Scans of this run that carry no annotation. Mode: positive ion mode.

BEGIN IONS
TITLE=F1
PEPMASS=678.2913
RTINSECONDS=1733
473.1921 999
678.2852 697
676.3867 614
485.8036 578
265.1458 550
575.6873 504
317.2315 486
275.1915 477
407.2368 467
147.1153 458
615.0053 458
293.2422 449
497.5255 431
345.1467 422
490.7743 422
548.7982 422
185.1204 412
287.0829 412
END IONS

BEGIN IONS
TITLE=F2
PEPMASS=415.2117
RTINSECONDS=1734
119.0877 999
243.9002 491
334.7580 475
261.9589 459
284.2626 459
413.2675 459
202.1230 443
390.0155 435
402.1195 427
329.8923 419
336.9669 419
342.9333 419
120.0870 411
287.1268 411
203.0147 403
373.1201 403
391.1165 403
196.0140 395
END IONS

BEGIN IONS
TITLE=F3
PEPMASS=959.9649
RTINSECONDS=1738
959.9594 999
830.7717 197
243.2266 149
394.0322 146
474.7498 143
957.9918 140
437.1967 134
630.3658 134
351.2481 131
858.1146 128
225.0757 122
803.9674 122
386.4649 119
245.1940 116
496.3336 116
828.1425 116
861.8884 113
838.1891 110
END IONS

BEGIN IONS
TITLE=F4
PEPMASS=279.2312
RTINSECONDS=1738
262.1252 999
213.9379 341
251.9199 335
159.1133 329
109.0664 323
147.0285 323
226.0884 323
124.1176 317
249.0962 317
234.0928 311
142.0668 305
217.9508 305
226.9505 299
231.1647 299
173.1274 292
175.9020 292
217.0473 292
130.0703 280
END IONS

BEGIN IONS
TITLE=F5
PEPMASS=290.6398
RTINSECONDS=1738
201.0922 999
275.1981 955
269.1508 896
159.0682 867
283.1269 867
215.9031 838
278.9243 793
139.0322 749
184.0692 691
267.7788 691
191.1410 676
220.9311 676
289.1118 676
267.9285 661
268.9420 661
241.2979 646
258.9096 646
265.1263 646
END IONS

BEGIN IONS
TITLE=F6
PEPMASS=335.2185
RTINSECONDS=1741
335.2190 999
333.2034 724
292.0209 167
332.3327 152
312.0631 136
262.8708 132
275.0563 132
224.1041 125
229.1161 123
298.8993 123
333.3295 123
233.0071 121
323.6867 119
104.1057 117
225.0758 114
241.0016 114
131.0841 112
198.9657 110
END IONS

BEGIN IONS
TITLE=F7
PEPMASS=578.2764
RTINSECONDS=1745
578.2704 999
180.9557 254
523.2253 243
419.8354 228
428.7625 220
476.2311 205
302.1092 194
287.1201 190
479.7729 190
492.5914 186
531.1943 186
293.1830 182
519.0707 182
561.0125 182
359.1574 179
576.3176 175
254.9978 171
502.3285 171
END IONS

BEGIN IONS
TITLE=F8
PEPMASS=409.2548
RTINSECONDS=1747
409.2530 999
184.0732 541
383.1641 493
343.1340 444
276.1541 430
147.1178 409
354.8694 402
390.0940 402
163.0157 389
299.8869 389
363.2246 389
375.1860 381
253.1938 375
380.8473 375
163.1604 368
230.0080 354
104.1077 347
369.2019 347
END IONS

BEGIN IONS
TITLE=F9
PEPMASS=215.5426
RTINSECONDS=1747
176.0975 999
200.9447 534
185.0976 391
157.9281 356
144.0628 346
152.0557 321
194.1055 317
194.0724 311
167.0879 302
112.9916 292
186.0226 292
202.0608 292
133.0589 282
174.0236 277
192.9546 277
128.9341 272
182.9430 272
193.9339 272
END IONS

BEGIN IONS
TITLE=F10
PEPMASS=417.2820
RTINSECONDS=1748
417.2817 999
119.0858 280
245.0354 149
184.9960 145
367.3644 140
320.1930 131
331.2267 129
337.1171 127
276.1460 124
355.1189 122
205.7758 120
279.7404 120
359.8853 118
366.0771 118
392.8883 118
393.1472 115
107.0506 113
372.0836 113
END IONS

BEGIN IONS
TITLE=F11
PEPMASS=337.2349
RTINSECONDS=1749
337.2334 999
335.2193 709
192.9546 366
136.9287 181
282.9429 152
166.0593 150
316.1556 147
260.9345 143
163.8675 138
154.9428 136
190.9706 136
304.1523 131
291.9121 128
107.0558 126
164.9131 126
95.0865 121
308.9055 121
291.0055 119
END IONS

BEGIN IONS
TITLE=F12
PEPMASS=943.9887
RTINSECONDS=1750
943.9978 999
895.6714 259
97.0281 254
341.3183 241
495.3232 236
806.2985 223
275.2047 213
437.2052 209
628.5596 209
309.9270 204
882.2931 191
636.4178 182
279.2315 177
436.0124 159
841.3998 159
888.6376 159
321.1439 150
401.2267 150
END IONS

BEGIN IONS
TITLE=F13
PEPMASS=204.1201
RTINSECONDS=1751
190.0554 999
137.0342 378
194.1028 372
195.1128 372
192.9601 366
111.0465 360
185.1030 341
191.9421 335
175.0089 329
175.0414 329
185.0175 317
191.0007 317
122.0720 311
194.9406 311
163.0392 305
164.0432 305
150.0488 299
173.1012 299
END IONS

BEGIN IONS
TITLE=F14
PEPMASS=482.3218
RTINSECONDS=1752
184.0766 999
482.3268 506
211.9700 425
409.9544 381
123.0430 368
135.0184 368
419.8434 356
412.7095 350
147.0285 337
455.1877 337
280.2593 331
144.0675 325
344.0390 325
196.0669 319
371.2092 319
143.8360 312
151.0714 312
237.1450 312
END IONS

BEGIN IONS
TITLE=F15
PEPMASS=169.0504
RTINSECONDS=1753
125.9866 999
130.0039 521
133.9805 521
134.9445 521
152.9559 489
157.0977 489
108.9625 445
143.9978 423
115.9708 402
116.9302 380
124.0179 315
127.9649 271
142.9810 239
131.9553 174
145.1726 130
56.8907 119
134.9861 87
END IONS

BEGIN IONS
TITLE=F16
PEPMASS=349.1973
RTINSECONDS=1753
349.1942 999
327.0050 469
97.0692 461
153.1294 461
329.2712 461
159.1184 453
239.1494 446
217.8862 438
295.1800 423
308.0425 423
331.1844 423
320.6877 400
328.1461 400
89.9579 392
232.9251 392
300.9038 392
325.2091 392
335.6939 392
END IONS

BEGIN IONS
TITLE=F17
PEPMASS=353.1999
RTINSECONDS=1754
241.1111 999
133.0360 760
259.2039 681
221.0804 670
304.0830 670
324.9144 647
105.0699 613
223.0956 613
300.1007 613
110.9732 601
183.9776 601
294.8556 601
340.1877 601
258.9258 590
165.0051 579
187.0659 568
324.0518 568
331.6541 568
END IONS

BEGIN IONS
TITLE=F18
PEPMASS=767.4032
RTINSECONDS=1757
437.1943 999
371.2101 847
767.4014 740
353.1987 446
438.1983 360
765.3873 226
453.1698 196
454.1785 168
300.1178 142
354.2130 133
320.0292 131
566.2679 131
711.0500 131
242.0772 126
455.2046 126
639.8494 126
352.9538 124
434.1829 124
END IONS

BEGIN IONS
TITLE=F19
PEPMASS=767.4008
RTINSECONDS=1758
767.4018 999
353.2014 853
371.2094 709
437.1962 618
372.2110 288
259.1208 204
285.1049 199
240.2364 161
438.1942 161
223.1001 149
765.4109 146
61.9585 144
207.0731 144
221.1514 144
557.3253 141
360.1004 136
503.7917 136
506.1829 136
END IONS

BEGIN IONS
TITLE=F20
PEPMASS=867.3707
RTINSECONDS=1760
453.1683 999
454.1690 283
455.1690 123
455.2227 24
END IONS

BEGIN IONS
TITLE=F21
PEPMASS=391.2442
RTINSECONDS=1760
391.2449 999
241.1112 988
369.1905 622
371.2101 565
353.2000 542
293.0755 417
259.1232 365
344.1794 348
227.0826 331
97.9688 325
290.7342 320
372.2180 314
187.0768 308
246.0763 308
251.1315 308
268.1045 308
371.0255 308
224.8879 291
END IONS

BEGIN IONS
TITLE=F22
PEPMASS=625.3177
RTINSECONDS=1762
625.3182 999
203.0531 379
196.0725 343
601.1259 338
478.2232 293
568.2570 293
212.9384 288
511.5803 288
274.0445 278
473.1998 278
567.2534 267
585.0403 267
148.9181 262
209.1562 262
384.7114 257
409.7251 257
537.3391 257
558.3163 257
END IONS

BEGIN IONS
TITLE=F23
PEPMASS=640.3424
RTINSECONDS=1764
640.3508 999
434.1935 734
434.6858 567
220.0377 458
353.1931 401
337.2749 385
556.3048 359
437.1900 343
444.2283 338
338.2839 307
372.2141 307
583.0698 291
189.0886 286
438.9287 286
188.0908 281
250.0610 281
119.0875 276
164.1452 270
END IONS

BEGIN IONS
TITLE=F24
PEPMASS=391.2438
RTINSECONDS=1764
391.2404 999
236.0835 441
351.1812 410
353.1893 288
104.1118 284
155.0280 266
107.0876 244
160.0733 244
108.9979 236
139.1073 236
367.0519 236
182.9350 231
140.0213 227
283.1739 227
313.9915 227
369.1871 227
383.6901 227
339.2271 222
END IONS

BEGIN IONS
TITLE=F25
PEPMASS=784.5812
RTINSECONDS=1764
184.0714 999
784.5752 517
368.3520 513
437.1896 416
685.1750 245
365.1339 237
650.3468 219
704.7318 215
371.3666 206
135.1780 202
575.6065 202
646.1943 202
665.2572 197
750.7511 193
565.2699 188
438.2000 180
596.1284 180
391.6907 175
END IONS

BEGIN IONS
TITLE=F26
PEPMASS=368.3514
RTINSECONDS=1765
368.3500 999
102.0320 310
330.6766 274
335.2179 257
275.1387 252
330.3512 243
149.0982 234
320.9763 230
342.8633 230
324.1232 225
359.3835 225
211.9527 220
273.8864 220
321.1259 220
313.9879 216
180.0625 211
235.1340 211
257.1046 207
END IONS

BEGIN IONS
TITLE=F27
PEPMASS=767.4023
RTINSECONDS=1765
765.4085 999
767.3911 855
371.2094 783
437.1905 679
438.1925 655
764.3212 496
201.1571 471
242.1576 471
765.3737 471
353.1906 456
632.0848 416
262.2647 392
453.1807 392
334.1760 384
660.1317 384
611.2132 376
627.2487 376
523.1159 368
END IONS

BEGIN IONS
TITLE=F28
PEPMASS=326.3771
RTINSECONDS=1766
326.3796 999
319.1758 340
169.0534 335
245.0882 318
305.1068 318
105.9258 307
249.1747 307
258.1165 307
263.1545 301
308.2450 290
292.0547 284
285.2963 278
308.1472 278
243.1149 261
256.1424 261
267.9220 255
186.2247 244
319.2220 244
END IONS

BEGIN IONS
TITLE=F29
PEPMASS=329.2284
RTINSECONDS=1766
329.2310 999
245.8860 207
326.3763 207
326.2323 156
112.0633 154
290.9050 130
296.9117 128
193.9561 125
304.6729 125
317.8802 125
312.9808 120
278.0497 118
297.1404 118
244.9419 113
284.1654 113
253.8906 108
311.1784 108
327.2354 108
END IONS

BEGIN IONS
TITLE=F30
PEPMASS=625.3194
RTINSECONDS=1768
625.3238 999
463.2604 432
587.7283 301
283.0234 281
268.0655 276
499.7556 271
297.0695 266
581.2512 266
499.1644 256
573.1757 256
464.2651 251
249.1875 241
621.8860 236
209.0873 231
303.9478 226
464.9939 226
207.0904 221
351.1664 221
END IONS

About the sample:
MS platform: maXis
Dose: 10 mg per 100 uL
Material: plant feed
Run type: medium control
Dataset: Autism MIA mouse model 20140808
Keywords: proteomics
Accession: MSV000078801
